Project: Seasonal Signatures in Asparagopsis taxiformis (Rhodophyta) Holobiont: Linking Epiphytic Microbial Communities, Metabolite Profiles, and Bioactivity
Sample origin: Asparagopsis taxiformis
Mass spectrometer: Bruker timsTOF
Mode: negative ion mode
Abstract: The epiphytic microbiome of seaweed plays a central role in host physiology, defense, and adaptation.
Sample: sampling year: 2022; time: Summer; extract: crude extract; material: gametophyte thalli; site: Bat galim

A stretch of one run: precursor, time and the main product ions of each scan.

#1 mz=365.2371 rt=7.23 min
strong (>30%): 365.2376
medium (5-30%): 253.1006 305.1980

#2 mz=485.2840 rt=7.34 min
strong (>30%): 126.9046 485.2863

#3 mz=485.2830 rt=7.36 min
strong (>30%): 485.2858
medium (5-30%): 126.9012

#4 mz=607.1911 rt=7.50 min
strong (>30%): 126.9058
weak (<5%): 205.1580

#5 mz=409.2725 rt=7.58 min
strong (>30%): 110.9841 409.2714
medium (5-30%): 238.9889 377.2472 390.2628

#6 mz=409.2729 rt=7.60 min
strong (>30%): 409.2736
medium (5-30%): 110.9855 377.2438 390.2489

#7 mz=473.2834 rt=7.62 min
strong (>30%): 473.2808
medium (5-30%): 145.0666

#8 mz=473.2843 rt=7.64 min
strong (>30%): 473.2834

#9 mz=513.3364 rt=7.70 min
strong (>30%): 513.3381
medium (5-30%): 126.9062

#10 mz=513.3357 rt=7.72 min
strong (>30%): 513.3358

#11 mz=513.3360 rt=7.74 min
strong (>30%): 126.9042 513.3389

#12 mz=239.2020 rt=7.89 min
strong (>30%): 221.0678 239.2021

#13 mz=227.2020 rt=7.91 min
strong (>30%): 126.9056 206.9522 227.2036

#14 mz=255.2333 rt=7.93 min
strong (>30%): 255.2328

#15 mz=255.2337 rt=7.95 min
strong (>30%): 255.2329

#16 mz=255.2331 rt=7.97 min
strong (>30%): 255.2325

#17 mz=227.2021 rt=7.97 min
strong (>30%): 227.2018

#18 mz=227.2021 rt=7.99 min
strong (>30%): 227.2014
weak (<5%): 209.1915

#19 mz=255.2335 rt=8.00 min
strong (>30%): 255.2326

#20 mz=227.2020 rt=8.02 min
strong (>30%): 227.2026

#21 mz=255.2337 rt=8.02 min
strong (>30%): 255.2326

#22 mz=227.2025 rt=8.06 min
strong (>30%): 227.2023

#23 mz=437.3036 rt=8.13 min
strong (>30%): 437.3041
medium (5-30%): 110.9851

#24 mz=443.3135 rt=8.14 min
strong (>30%): 125.0346 155.0460 365.1626 366.1624
medium (5-30%): 187.0740

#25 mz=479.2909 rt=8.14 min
strong (>30%): 343.0748

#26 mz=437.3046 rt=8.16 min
strong (>30%): 437.3040

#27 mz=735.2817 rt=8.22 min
strong (>30%): 126.9052

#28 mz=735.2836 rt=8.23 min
strong (>30%): 126.9052

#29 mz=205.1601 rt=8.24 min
strong (>30%): 205.1601
medium (5-30%): 189.1268

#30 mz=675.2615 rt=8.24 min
strong (>30%): 126.9053
